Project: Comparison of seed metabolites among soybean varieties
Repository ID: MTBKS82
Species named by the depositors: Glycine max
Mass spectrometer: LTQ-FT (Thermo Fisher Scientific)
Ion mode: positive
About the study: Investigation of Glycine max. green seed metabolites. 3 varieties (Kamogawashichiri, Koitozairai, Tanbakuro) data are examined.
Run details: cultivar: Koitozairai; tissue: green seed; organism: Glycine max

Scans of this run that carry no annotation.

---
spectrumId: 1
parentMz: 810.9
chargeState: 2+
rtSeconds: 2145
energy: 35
mzs: [666.2, 679.9, 680.6, 722.6, 736.6, 737.4, 787.9, 793.2, 1164.6, 1165.7]
intensities: [21, 38, 40, 18, 100, 12, 11, 10, 21, 16]

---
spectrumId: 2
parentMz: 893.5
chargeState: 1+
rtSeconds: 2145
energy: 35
mzs: [365.5, 405.5, 423.5, 549.1, 567.0, 581.4, 585.3, 599.5, 725.2, 742.9]
intensities: [9, 29, 92, 11, 43, 93, 14, 20, 100, 19]

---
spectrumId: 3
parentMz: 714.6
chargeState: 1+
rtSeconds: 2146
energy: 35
mzs: [516.6, 533.9, 534.5, 552.1, 573.5, 574.6, 696.4]
intensities: [2, 1, 16, 3, 12, 5, 100]

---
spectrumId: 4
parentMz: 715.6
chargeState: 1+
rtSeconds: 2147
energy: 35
mzs: [516.5, 534.4, 535.5, 551.6, 552.3, 573.5, 574.5, 575.5, 696.4, 697.4]
intensities: [2, 17, 6, 2, 3, 12, 6, 5, 100, 33]

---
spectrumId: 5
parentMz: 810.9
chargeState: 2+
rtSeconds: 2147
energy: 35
mzs: [666.2, 680.1, 681.0, 723.1, 736.7, 737.6, 787.9, 788.6, 1164.6, 1165.7]
intensities: [13, 52, 13, 10, 100, 16, 10, 11, 21, 10]

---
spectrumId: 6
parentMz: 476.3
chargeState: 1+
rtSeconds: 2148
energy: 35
mzs: [243.4, 261.3, 304.5, 335.4, 336.4, 378.3, 415.3, 416.3, 458.2, 459.4]
intensities: [4, 6, 6, 85, 17, 2, 10, 3, 100, 22]

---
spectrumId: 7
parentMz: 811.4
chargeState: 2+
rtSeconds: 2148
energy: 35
mzs: [666.2, 680.1, 722.6, 736.6, 737.6, 788.2, 793.2, 1164.6, 1165.6, 1221.7]
intensities: [20, 57, 15, 100, 32, 23, 9, 24, 12, 12]

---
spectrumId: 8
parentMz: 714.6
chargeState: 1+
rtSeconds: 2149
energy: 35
mzs: [516.5, 534.4, 552.3, 573.5, 574.5, 696.4]
intensities: [2, 16, 2, 14, 4, 100]

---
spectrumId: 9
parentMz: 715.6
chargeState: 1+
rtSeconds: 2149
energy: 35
mzs: [516.5, 534.4, 535.4, 552.2, 573.5, 574.5, 575.6, 696.4, 697.4]
intensities: [2, 16, 3, 4, 12, 4, 3, 100, 30]

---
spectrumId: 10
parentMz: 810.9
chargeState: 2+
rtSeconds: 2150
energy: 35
mzs: [665.9, 666.6, 680.1, 681.1, 722.7, 736.4, 737.1, 788.1, 1164.6, 1165.7]
intensities: [18, 17, 92, 17, 21, 89, 100, 29, 27, 18]

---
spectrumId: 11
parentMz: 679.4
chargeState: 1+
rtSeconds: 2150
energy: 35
mzs: [245.2, 263.3, 337.3, 355.3, 409.2, 499.5, 531.7, 563.5, 567.5, 661.4]
intensities: [23, 56, 99, 81, 13, 77, 12, 15, 34, 100]

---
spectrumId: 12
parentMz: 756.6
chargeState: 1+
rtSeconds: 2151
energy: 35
mzs: [613.5, 614.6, 615.4, 627.2, 643.3, 644.2, 713.6, 736.3, 737.3, 738.4]
intensities: [100, 33, 16, 11, 24, 19, 17, 17, 44, 68]

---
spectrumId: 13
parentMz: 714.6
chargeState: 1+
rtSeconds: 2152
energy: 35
mzs: [516.5, 534.4, 552.1, 573.5, 574.5, 696.4, 697.4]
intensities: [2, 17, 3, 13, 5, 100, 2]

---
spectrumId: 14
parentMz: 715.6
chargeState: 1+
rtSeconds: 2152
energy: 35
mzs: [516.5, 534.4, 535.4, 552.1, 553.0, 573.5, 574.5, 575.5, 696.4, 697.4]
intensities: [2, 17, 3, 4, 1, 13, 5, 4, 100, 34]

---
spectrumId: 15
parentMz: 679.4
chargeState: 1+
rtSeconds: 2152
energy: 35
mzs: [244.9, 245.5, 263.4, 337.3, 354.8, 355.4, 499.3, 517.1, 660.7, 661.5]
intensities: [7, 11, 18, 39, 34, 51, 100, 7, 22, 42]

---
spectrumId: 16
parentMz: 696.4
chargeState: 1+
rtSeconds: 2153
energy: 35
mzs: [245.2, 262.4, 263.3, 337.4, 355.2, 499.4, 516.7, 518.7, 597.5, 661.3]
intensities: [11, 25, 16, 33, 69, 100, 68, 8, 10, 44]

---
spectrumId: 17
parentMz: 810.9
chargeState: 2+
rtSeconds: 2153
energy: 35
mzs: [666.1, 680.1, 722.7, 736.4, 737.1, 788.1, 793.3, 1065.6, 1164.6, 1165.6]
intensities: [33, 94, 19, 96, 100, 24, 17, 16, 39, 15]

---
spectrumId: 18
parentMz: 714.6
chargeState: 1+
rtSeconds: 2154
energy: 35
mzs: [516.5, 534.5, 552.4, 573.5, 574.6, 600.5, 696.4, 697.3]
intensities: [2, 17, 1, 12, 5, 1, 100, 1]

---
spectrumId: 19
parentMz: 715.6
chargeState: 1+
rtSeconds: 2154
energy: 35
mzs: [516.5, 534.4, 535.5, 551.6, 552.2, 573.5, 574.5, 575.6, 696.4, 697.4]
intensities: [2, 18, 4, 1, 3, 13, 5, 5, 100, 34]

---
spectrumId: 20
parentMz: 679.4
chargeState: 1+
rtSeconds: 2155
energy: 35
mzs: [245.2, 263.3, 337.3, 354.6, 355.2, 499.4, 565.8, 611.3, 661.3, 665.8]
intensities: [22, 29, 50, 10, 75, 100, 6, 14, 59, 8]

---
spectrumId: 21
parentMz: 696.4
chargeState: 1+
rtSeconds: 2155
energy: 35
mzs: [245.3, 262.3, 263.3, 337.4, 355.1, 499.4, 516.1, 516.8, 534.5, 661.4]
intensities: [12, 26, 14, 30, 72, 100, 16, 71, 11, 30]

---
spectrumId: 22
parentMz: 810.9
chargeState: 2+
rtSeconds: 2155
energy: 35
mzs: [666.1, 680.1, 681.1, 722.7, 736.7, 737.6, 788.2, 1065.6, 1164.7, 1165.7]
intensities: [16, 59, 13, 22, 100, 19, 23, 9, 19, 11]

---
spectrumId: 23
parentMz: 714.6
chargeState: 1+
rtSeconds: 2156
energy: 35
mzs: [516.6, 534.4, 552.1, 573.5, 574.5, 696.4]
intensities: [3, 18, 3, 15, 4, 100]

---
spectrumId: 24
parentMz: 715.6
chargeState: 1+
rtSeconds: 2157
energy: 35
mzs: [516.5, 517.5, 534.4, 535.5, 552.0, 573.5, 574.5, 575.6, 696.4, 697.5]
intensities: [2, 1, 17, 5, 4, 14, 5, 4, 100, 34]

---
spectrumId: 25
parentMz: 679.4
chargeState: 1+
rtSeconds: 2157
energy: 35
mzs: [245.4, 263.3, 337.4, 355.3, 446.0, 499.4, 660.8, 661.4, 665.1, 666.6]
intensities: [19, 49, 72, 100, 10, 69, 12, 49, 16, 12]

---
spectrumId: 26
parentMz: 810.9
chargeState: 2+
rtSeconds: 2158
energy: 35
mzs: [666.1, 679.9, 680.5, 722.7, 736.7, 737.6, 788.0, 1065.6, 1164.6, 1165.6]
intensities: [21, 39, 39, 12, 100, 26, 13, 11, 22, 10]

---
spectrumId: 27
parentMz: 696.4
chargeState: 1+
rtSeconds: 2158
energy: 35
mzs: [262.4, 263.3, 337.3, 355.1, 499.3, 516.6, 517.9, 518.7, 534.5, 661.3]
intensities: [31, 23, 22, 47, 80, 100, 14, 12, 21, 29]

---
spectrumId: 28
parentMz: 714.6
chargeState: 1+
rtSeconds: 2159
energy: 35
mzs: [516.5, 534.4, 552.1, 573.5, 574.5, 696.4, 697.3]
intensities: [2, 17, 2, 16, 5, 100, 1]

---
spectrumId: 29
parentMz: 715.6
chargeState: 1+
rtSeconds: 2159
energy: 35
mzs: [516.5, 534.5, 535.5, 552.2, 573.5, 574.6, 575.6, 696.4, 697.4]
intensities: [2, 16, 4, 4, 14, 5, 3, 100, 27]

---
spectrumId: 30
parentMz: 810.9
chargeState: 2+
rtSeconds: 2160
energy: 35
mzs: [666.1, 680.1, 681.2, 722.7, 736.4, 737.2, 788.7, 1164.6, 1165.6, 1221.7]
intensities: [28, 90, 23, 27, 100, 97, 25, 28, 19, 15]

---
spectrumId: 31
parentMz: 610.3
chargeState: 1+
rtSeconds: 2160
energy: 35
mzs: [195.1, 365.3, 368.3, 396.4, 397.3, 398.3, 436.4, 448.3, 449.3, 577.4]
intensities: [16, 12, 9, 10, 100, 24, 14, 96, 26, 27]

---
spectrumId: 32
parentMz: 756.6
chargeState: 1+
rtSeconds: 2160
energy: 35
mzs: [495.4, 595.6, 613.4, 614.6, 615.6, 642.8, 643.7, 693.4, 737.3, 738.5]
intensities: [14, 25, 100, 14, 25, 11, 56, 12, 13, 39]

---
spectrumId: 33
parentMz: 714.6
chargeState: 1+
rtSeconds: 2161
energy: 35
mzs: [516.6, 534.4, 552.1, 573.5, 574.5, 696.4]
intensities: [3, 14, 2, 13, 5, 100]

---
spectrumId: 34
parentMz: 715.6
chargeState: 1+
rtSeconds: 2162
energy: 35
mzs: [516.6, 534.4, 535.5, 552.1, 573.5, 574.5, 575.6, 696.4, 697.4]
intensities: [2, 18, 5, 4, 14, 5, 4, 100, 31]

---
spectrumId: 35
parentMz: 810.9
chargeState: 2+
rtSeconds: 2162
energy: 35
mzs: [666.2, 680.1, 681.1, 723.2, 736.6, 737.5, 788.2, 1164.6, 1165.6, 1221.7]
intensities: [12, 56, 12, 8, 100, 14, 17, 18, 11, 8]

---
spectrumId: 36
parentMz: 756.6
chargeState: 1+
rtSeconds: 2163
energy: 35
mzs: [351.5, 597.6, 613.6, 614.5, 615.5, 626.5, 643.2, 736.3, 737.3, 738.5]
intensities: [14, 21, 100, 32, 20, 17, 78, 23, 32, 26]

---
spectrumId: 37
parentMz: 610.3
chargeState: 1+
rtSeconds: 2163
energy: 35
mzs: [195.2, 365.2, 368.4, 397.2, 398.4, 436.2, 448.3, 449.3, 577.4, 590.4]
intensities: [13, 13, 11, 100, 28, 12, 94, 25, 28, 10]

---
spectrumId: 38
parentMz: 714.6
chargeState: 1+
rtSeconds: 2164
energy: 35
mzs: [516.6, 534.4, 552.1, 573.6, 574.7, 696.4]
intensities: [3, 16, 2, 16, 7, 100]

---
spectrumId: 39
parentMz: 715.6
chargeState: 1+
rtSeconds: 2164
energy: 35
mzs: [516.5, 534.5, 535.5, 552.1, 573.5, 574.5, 575.6, 696.4, 697.5]
intensities: [2, 17, 4, 4, 14, 5, 3, 100, 31]

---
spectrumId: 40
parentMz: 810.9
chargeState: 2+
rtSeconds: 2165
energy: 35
mzs: [666.1, 680.1, 681.0, 722.7, 736.6, 737.6, 788.2, 1164.7, 1165.7, 1221.8]
intensities: [13, 50, 14, 22, 100, 21, 17, 19, 10, 8]

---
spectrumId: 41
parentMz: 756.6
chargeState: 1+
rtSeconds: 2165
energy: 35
mzs: [337.6, 613.5, 614.4, 643.4, 644.4, 645.8, 736.5, 737.5, 738.2, 739.5]
intensities: [34, 83, 67, 100, 38, 28, 53, 31, 43, 30]

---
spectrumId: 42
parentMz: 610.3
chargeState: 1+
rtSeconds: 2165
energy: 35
mzs: [195.2, 365.2, 368.2, 397.3, 398.3, 436.2, 448.3, 449.3, 577.3, 590.4]
intensities: [16, 13, 12, 94, 25, 15, 100, 23, 24, 10]

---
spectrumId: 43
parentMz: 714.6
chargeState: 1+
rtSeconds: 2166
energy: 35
mzs: [516.6, 534.5, 552.1, 573.5, 574.6, 696.4]
intensities: [3, 16, 2, 14, 5, 100]

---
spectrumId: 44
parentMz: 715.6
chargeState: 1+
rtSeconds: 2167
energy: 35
mzs: [516.5, 534.4, 535.5, 552.1, 573.5, 574.5, 575.6, 696.4, 697.4]
intensities: [2, 17, 6, 4, 14, 5, 4, 100, 31]

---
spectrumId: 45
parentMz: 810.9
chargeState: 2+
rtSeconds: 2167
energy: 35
mzs: [666.2, 680.1, 681.1, 723.2, 736.7, 737.6, 788.3, 1065.6, 1164.7, 1165.8]
intensities: [19, 64, 11, 11, 100, 22, 17, 10, 17, 11]

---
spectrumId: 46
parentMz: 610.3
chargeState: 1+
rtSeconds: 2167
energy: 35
mzs: [195.1, 365.3, 368.1, 397.3, 398.4, 436.2, 448.3, 449.3, 577.3, 590.4]
intensities: [16, 15, 11, 100, 26, 13, 94, 20, 22, 9]

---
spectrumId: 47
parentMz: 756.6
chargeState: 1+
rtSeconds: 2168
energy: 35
mzs: [496.5, 597.2, 613.6, 614.7, 643.5, 644.6, 721.3, 736.5, 737.4, 738.3]
intensities: [37, 36, 100, 55, 57, 50, 22, 68, 65, 33]

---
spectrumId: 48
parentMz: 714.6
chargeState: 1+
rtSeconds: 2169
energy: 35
mzs: [516.6, 534.4, 552.0, 573.5, 574.6, 696.4]
intensities: [3, 17, 2, 15, 5, 100]

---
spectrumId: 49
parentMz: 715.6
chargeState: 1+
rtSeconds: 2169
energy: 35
mzs: [516.5, 534.4, 535.5, 552.1, 573.5, 574.5, 575.6, 696.4, 697.5]
intensities: [2, 17, 5, 4, 15, 6, 5, 100, 37]

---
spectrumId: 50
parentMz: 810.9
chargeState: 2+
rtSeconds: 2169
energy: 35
mzs: [666.0, 680.1, 681.0, 722.5, 736.4, 737.1, 738.1, 788.1, 1164.7, 1165.7]
intensities: [27, 97, 15, 16, 100, 85, 16, 26, 30, 15]

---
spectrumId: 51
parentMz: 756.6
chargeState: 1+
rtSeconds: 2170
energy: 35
mzs: [500.8, 595.7, 613.6, 614.5, 642.9, 643.7, 644.5, 736.5, 737.4, 738.8]
intensities: [62, 38, 100, 59, 35, 35, 56, 82, 70, 61]

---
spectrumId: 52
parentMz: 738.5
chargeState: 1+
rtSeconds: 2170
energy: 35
mzs: [304.4, 337.2, 597.5, 598.5, 627.6]
intensities: [1, 1, 100, 41, 2]

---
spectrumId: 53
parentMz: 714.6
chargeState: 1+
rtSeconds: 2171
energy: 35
mzs: [516.6, 534.5, 552.0, 573.5, 574.5, 600.6, 696.4]
intensities: [3, 18, 2, 16, 7, 1, 100]

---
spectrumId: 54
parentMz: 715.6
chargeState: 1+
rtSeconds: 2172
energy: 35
mzs: [516.5, 534.4, 535.5, 552.1, 573.5, 574.5, 575.6, 696.4, 697.4]
intensities: [2, 16, 4, 5, 14, 8, 5, 100, 37]

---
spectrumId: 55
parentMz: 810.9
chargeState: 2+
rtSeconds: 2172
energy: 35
mzs: [666.2, 679.9, 680.6, 722.4, 723.1, 736.6, 737.5, 788.2, 1164.6, 1165.6]
intensities: [17, 34, 36, 9, 9, 100, 17, 12, 17, 15]

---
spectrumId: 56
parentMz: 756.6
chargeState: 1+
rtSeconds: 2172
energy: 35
mzs: [553.3, 599.5, 613.4, 614.5, 615.5, 643.4, 644.5, 736.4, 737.6, 738.4]
intensities: [25, 25, 100, 32, 69, 49, 50, 39, 57, 34]

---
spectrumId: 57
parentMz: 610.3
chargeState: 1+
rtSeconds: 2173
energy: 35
mzs: [195.2, 365.3, 368.3, 397.3, 398.3, 436.2, 448.2, 449.3, 577.4, 578.5]
intensities: [13, 12, 12, 94, 18, 13, 100, 21, 20, 10]

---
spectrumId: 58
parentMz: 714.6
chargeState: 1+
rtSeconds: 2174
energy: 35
mzs: [516.6, 534.6, 552.1, 573.5, 574.6, 696.4]
intensities: [2, 16, 2, 16, 5, 100]

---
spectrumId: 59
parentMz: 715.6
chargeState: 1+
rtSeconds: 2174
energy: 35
mzs: [516.6, 534.4, 535.4, 552.2, 573.5, 574.5, 575.6, 696.4, 697.5]
intensities: [2, 16, 5, 3, 14, 6, 5, 100, 35]

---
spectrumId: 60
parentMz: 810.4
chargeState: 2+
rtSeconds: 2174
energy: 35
mzs: [665.9, 666.6, 680.1, 681.1, 722.6, 736.6, 737.6, 788.3, 1164.7, 1221.7]
intensities: [10, 13, 57, 11, 14, 100, 22, 21, 17, 11]

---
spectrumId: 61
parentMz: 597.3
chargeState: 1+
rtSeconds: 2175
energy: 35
mzs: [261.1, 317.1, 335.2, 337.3, 338.3, 383.3, 467.6, 561.3, 562.3, 579.1]
intensities: [2, 3, 3, 100, 5, 1, 1, 17, 1, 29]

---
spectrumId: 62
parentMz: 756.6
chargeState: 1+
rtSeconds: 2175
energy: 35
mzs: [363.1, 597.6, 613.5, 614.6, 643.5, 644.5, 645.6, 693.6, 736.2, 739.3]
intensities: [20, 20, 100, 21, 33, 25, 18, 16, 42, 20]

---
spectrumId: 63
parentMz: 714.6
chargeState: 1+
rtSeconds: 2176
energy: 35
mzs: [516.6, 534.4, 552.1, 573.5, 574.5, 696.4]
intensities: [3, 18, 2, 16, 7, 100]

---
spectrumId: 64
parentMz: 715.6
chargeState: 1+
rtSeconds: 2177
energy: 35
mzs: [516.7, 534.4, 535.5, 552.1, 573.4, 574.5, 575.6, 696.4, 697.5]
intensities: [2, 16, 5, 4, 14, 6, 5, 100, 33]

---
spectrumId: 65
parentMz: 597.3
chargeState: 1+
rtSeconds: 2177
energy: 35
mzs: [245.2, 261.0, 317.2, 335.2, 337.3, 338.3, 561.3, 578.6, 579.2]
intensities: [2, 1, 2, 4, 100, 4, 11, 2, 25]

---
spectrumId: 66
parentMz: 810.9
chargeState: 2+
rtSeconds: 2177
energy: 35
mzs: [666.2, 680.1, 681.1, 722.7, 736.7, 737.6, 788.1, 1164.6, 1165.7, 1221.7]
intensities: [18, 54, 13, 17, 100, 20, 15, 19, 12, 11]

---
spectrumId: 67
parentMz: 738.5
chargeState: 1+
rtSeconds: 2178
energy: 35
mzs: [597.5, 598.6, 625.6, 627.4]
intensities: [100, 35, 3, 2]

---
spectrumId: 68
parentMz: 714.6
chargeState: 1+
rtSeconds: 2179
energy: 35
mzs: [516.6, 534.5, 552.1, 573.5, 574.6, 601.5, 696.4]
intensities: [2, 18, 3, 18, 6, 1, 100]

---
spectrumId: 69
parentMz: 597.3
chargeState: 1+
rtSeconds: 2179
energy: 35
mzs: [245.3, 317.2, 335.1, 337.3, 338.4, 561.3, 579.1]
intensities: [1, 1, 3, 100, 2, 11, 25]

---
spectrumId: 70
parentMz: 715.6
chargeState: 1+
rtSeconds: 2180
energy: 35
mzs: [516.6, 534.4, 535.4, 552.1, 573.5, 574.5, 575.6, 696.4, 697.4]
intensities: [2, 18, 5, 3, 15, 6, 3, 100, 30]

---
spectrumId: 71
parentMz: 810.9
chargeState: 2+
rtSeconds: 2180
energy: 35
mzs: [666.2, 679.8, 680.6, 722.8, 736.7, 737.7, 788.2, 793.7, 1164.6, 1165.6]
intensities: [16, 32, 33, 23, 100, 18, 18, 9, 20, 10]

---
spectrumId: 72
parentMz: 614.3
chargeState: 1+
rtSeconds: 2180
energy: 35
mzs: [337.4, 399.4, 400.3, 448.3, 449.4, 451.3, 578.8, 579.5, 596.1, 596.9]
intensities: [46, 29, 31, 23, 22, 42, 100, 35, 37, 56]

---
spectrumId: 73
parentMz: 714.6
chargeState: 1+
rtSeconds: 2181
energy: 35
mzs: [516.6, 534.5, 552.1, 573.5, 574.5, 600.5, 696.4]
intensities: [2, 17, 3, 16, 5, 2, 100]

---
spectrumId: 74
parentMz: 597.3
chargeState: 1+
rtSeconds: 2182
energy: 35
mzs: [245.4, 317.2, 335.2, 337.4, 338.3, 561.2, 579.1, 580.2]
intensities: [2, 1, 3, 100, 1, 11, 29, 1]

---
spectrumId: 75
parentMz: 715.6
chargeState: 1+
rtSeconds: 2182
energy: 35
mzs: [516.5, 534.4, 535.6, 552.1, 573.5, 574.6, 575.6, 696.4, 697.4]
intensities: [1, 17, 4, 3, 17, 7, 4, 100, 33]

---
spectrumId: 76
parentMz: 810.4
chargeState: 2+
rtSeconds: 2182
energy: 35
mzs: [666.2, 679.9, 680.6, 722.6, 736.4, 737.2, 788.7, 1065.6, 1164.6, 1165.7]
intensities: [26, 66, 55, 29, 100, 100, 21, 16, 36, 17]

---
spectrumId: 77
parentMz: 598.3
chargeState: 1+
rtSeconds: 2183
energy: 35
mzs: [261.2, 317.2, 335.2, 337.4, 338.4, 561.3, 562.2, 579.2, 580.1]
intensities: [1, 1, 4, 100, 22, 11, 3, 23, 6]

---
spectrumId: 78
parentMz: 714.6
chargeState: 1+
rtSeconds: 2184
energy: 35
mzs: [516.7, 534.5, 552.1, 573.5, 574.5, 696.4]
intensities: [2, 16, 2, 16, 5, 100]

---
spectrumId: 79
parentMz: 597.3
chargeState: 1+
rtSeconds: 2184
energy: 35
mzs: [245.2, 261.2, 335.1, 337.3, 338.1, 561.3, 579.1, 579.8]
intensities: [1, 2, 4, 100, 3, 10, 30, 2]

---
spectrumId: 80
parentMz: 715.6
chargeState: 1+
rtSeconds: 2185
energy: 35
mzs: [516.5, 534.4, 535.4, 552.1, 573.5, 574.6, 575.7, 696.4, 697.4]
intensities: [2, 16, 4, 4, 17, 6, 4, 100, 29]

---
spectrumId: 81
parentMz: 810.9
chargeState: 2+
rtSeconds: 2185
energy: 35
mzs: [666.1, 679.9, 680.6, 722.7, 736.7, 737.6, 788.2, 1164.6, 1165.6, 1221.6]
intensities: [16, 34, 36, 14, 100, 16, 16, 17, 10, 9]

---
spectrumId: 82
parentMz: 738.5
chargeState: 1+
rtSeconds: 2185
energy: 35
mzs: [304.3, 317.5, 482.4, 597.5, 598.6, 625.3, 626.2, 627.4]
intensities: [2, 1, 1, 100, 39, 2, 1, 2]

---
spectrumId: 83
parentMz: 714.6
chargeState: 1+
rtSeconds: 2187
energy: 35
mzs: [516.5, 534.4, 552.1, 573.5, 574.5, 600.6, 601.5, 696.4]
intensities: [3, 16, 2, 19, 6, 1, 1, 100]

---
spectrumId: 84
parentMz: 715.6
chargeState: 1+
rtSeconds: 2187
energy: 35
mzs: [516.6, 534.4, 535.4, 552.1, 573.4, 574.5, 575.6, 696.4, 697.4]
intensities: [2, 17, 4, 4, 16, 6, 5, 100, 32]

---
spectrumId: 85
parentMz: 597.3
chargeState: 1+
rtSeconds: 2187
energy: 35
mzs: [263.4, 335.2, 337.4, 338.3, 436.4, 467.3, 561.2, 578.4, 579.2, 580.2]
intensities: [1, 5, 100, 3, 2, 3, 17, 3, 29, 2]

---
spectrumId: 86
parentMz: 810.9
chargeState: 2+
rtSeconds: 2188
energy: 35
mzs: [666.1, 680.1, 681.1, 722.7, 736.4, 737.1, 788.0, 1065.6, 1164.6, 1165.6]
intensities: [21, 100, 17, 24, 75, 89, 18, 16, 32, 18]

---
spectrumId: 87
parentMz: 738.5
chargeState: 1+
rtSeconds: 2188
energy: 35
mzs: [597.5, 598.5]
intensities: [100, 37]

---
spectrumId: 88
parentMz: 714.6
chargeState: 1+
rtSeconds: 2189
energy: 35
mzs: [516.6, 534.4, 552.2, 573.5, 574.5, 696.4]
intensities: [2, 15, 2, 19, 6, 100]

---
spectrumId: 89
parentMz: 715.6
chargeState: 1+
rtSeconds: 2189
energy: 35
mzs: [516.6, 534.4, 535.5, 552.2, 573.5, 574.5, 575.5, 696.4, 697.4]
intensities: [1, 16, 5, 4, 17, 7, 4, 100, 31]

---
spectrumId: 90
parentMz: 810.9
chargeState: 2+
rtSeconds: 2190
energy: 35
mzs: [680.1, 681.1, 722.7, 736.6, 737.5, 788.7, 793.3, 1164.7, 1165.7, 1221.6]
intensities: [62, 15, 23, 100, 19, 12, 13, 20, 12, 11]

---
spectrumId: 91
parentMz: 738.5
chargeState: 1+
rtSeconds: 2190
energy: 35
mzs: [337.3, 597.5, 598.5, 625.4]
intensities: [1, 100, 31, 1]

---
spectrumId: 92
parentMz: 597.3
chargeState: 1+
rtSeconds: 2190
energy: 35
mzs: [245.2, 335.3, 337.3, 338.4, 465.1, 467.4, 561.4, 578.2, 579.1, 580.4]
intensities: [4, 5, 100, 8, 4, 5, 9, 5, 36, 5]

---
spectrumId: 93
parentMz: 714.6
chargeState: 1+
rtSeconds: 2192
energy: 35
mzs: [516.6, 534.4, 552.4, 573.5, 574.6, 600.5, 696.4, 697.4]
intensities: [3, 17, 1, 19, 6, 1, 100, 1]

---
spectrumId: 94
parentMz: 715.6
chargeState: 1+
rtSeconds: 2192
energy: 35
mzs: [516.4, 534.4, 535.5, 552.1, 573.5, 574.6, 575.6, 696.4, 697.5]
intensities: [2, 17, 4, 5, 17, 7, 5, 100, 33]

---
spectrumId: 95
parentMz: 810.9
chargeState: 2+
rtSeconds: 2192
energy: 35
mzs: [666.2, 680.1, 681.1, 723.2, 736.7, 737.5, 788.2, 1164.6, 1165.7, 1221.7]
intensities: [18, 59, 13, 8, 100, 15, 14, 21, 11, 8]

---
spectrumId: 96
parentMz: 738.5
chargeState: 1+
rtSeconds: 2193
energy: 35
mzs: [337.1, 597.5, 598.6, 626.5, 627.5]
intensities: [1, 100, 36, 1, 1]

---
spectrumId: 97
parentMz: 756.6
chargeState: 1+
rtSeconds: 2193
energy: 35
mzs: [496.3, 613.5, 614.4, 615.6, 616.4, 625.2, 627.5, 643.0, 643.6, 738.8]
intensities: [33, 100, 33, 26, 20, 21, 18, 22, 31, 39]

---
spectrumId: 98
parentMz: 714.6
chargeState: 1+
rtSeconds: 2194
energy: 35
mzs: [516.6, 534.4, 552.3, 573.5, 574.6, 600.6, 601.6, 696.4]
intensities: [2, 15, 2, 18, 6, 1, 1, 100]

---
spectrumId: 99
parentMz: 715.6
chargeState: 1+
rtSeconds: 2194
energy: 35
mzs: [516.6, 534.4, 535.6, 551.8, 552.5, 573.5, 574.6, 575.7, 696.4, 697.4]
intensities: [2, 15, 4, 2, 1, 18, 6, 4, 100, 32]

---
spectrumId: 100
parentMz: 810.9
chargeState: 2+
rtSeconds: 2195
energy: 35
mzs: [666.1, 680.1, 681.0, 722.3, 723.1, 736.4, 737.1, 1065.6, 1164.6, 1165.6]
intensities: [29, 85, 20, 15, 17, 100, 70, 14, 36, 14]

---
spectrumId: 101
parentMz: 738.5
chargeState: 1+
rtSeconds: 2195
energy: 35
mzs: [304.4, 597.5, 598.5, 625.5, 627.5, 719.3]
intensities: [1, 100, 40, 1, 1, 2]

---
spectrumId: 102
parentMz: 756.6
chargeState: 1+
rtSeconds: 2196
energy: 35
mzs: [597.5, 608.0, 613.3, 615.6, 643.5, 721.4, 737.3, 738.4, 739.2, 742.8]
intensities: [50, 26, 87, 43, 85, 42, 44, 100, 49, 28]

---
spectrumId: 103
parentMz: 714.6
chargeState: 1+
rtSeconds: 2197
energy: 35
mzs: [516.6, 534.4, 552.3, 573.5, 574.6, 696.4]
intensities: [3, 17, 2, 19, 7, 100]

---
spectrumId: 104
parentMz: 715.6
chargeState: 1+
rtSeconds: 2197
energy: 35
mzs: [516.4, 534.4, 535.5, 552.1, 573.5, 574.5, 575.6, 696.4, 697.4]
intensities: [2, 15, 5, 4, 16, 6, 6, 100, 36]

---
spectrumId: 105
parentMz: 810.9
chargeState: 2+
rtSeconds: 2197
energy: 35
mzs: [666.1, 680.1, 681.1, 736.6, 737.6, 788.2, 1065.6, 1164.6, 1165.5, 1221.7]
intensities: [18, 59, 14, 100, 18, 15, 10, 18, 13, 10]

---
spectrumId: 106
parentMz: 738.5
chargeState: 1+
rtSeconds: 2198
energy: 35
mzs: [597.5, 598.6, 625.6, 627.1]
intensities: [100, 35, 2, 1]

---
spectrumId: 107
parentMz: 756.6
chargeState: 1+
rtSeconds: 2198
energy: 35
mzs: [500.6, 613.4, 643.6, 644.5, 645.4, 658.7, 668.3, 736.1, 737.9, 738.9]
intensities: [30, 88, 100, 23, 25, 26, 62, 27, 67, 55]

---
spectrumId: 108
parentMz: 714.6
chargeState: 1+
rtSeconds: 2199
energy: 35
mzs: [516.6, 534.4, 552.2, 573.5, 574.5, 600.6, 696.4]
intensities: [3, 18, 2, 20, 7, 1, 100]

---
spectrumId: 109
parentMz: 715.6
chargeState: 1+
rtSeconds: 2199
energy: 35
mzs: [516.6, 534.5, 535.5, 552.1, 573.5, 574.5, 575.5, 696.4, 697.5]
intensities: [2, 16, 5, 4, 20, 6, 6, 100, 36]

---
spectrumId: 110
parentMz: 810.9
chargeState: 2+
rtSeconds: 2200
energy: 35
mzs: [666.2, 679.8, 680.6, 722.8, 736.7, 737.6, 788.2, 1164.7, 1165.7, 1221.7]
intensities: [18, 33, 32, 11, 100, 22, 15, 17, 12, 10]

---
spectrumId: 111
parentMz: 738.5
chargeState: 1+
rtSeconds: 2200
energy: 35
mzs: [597.5, 598.5, 625.6]
intensities: [100, 43, 1]

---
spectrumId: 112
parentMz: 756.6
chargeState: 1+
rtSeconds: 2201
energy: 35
mzs: [595.5, 597.9, 613.8, 625.3, 643.6, 644.6, 721.4, 736.4, 737.6, 738.5]
intensities: [41, 38, 40, 38, 100, 38, 38, 43, 65, 54]

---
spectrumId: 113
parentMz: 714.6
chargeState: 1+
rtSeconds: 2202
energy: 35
mzs: [516.5, 534.4, 552.4, 573.5, 574.5, 600.6, 696.4]
intensities: [2, 15, 1, 20, 5, 1, 100]

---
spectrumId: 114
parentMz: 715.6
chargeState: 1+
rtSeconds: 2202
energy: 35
mzs: [516.5, 534.4, 535.5, 552.2, 573.5, 574.5, 575.5, 696.4, 697.5]
intensities: [2, 18, 6, 4, 19, 8, 7, 100, 33]

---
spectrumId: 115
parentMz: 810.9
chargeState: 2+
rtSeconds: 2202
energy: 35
mzs: [666.2, 680.1, 681.1, 723.2, 736.4, 737.0, 788.1, 793.7, 1164.6, 1165.7]
intensities: [26, 100, 23, 17, 92, 98, 29, 17, 37, 25]

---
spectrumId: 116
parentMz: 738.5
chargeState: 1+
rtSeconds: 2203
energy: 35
mzs: [317.5, 482.5, 597.5, 598.6, 627.6]
intensities: [1, 1, 100, 35, 1]

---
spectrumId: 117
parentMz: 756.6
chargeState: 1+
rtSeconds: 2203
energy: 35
mzs: [478.4, 613.6, 616.6, 643.5, 644.4, 680.6, 700.3, 720.2, 737.4, 738.5]
intensities: [17, 100, 21, 35, 22, 25, 18, 20, 36, 18]

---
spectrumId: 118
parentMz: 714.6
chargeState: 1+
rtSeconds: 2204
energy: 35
mzs: [516.5, 534.4, 552.2, 573.5, 574.6, 600.8, 696.4]
intensities: [3, 17, 2, 24, 8, 1, 100]
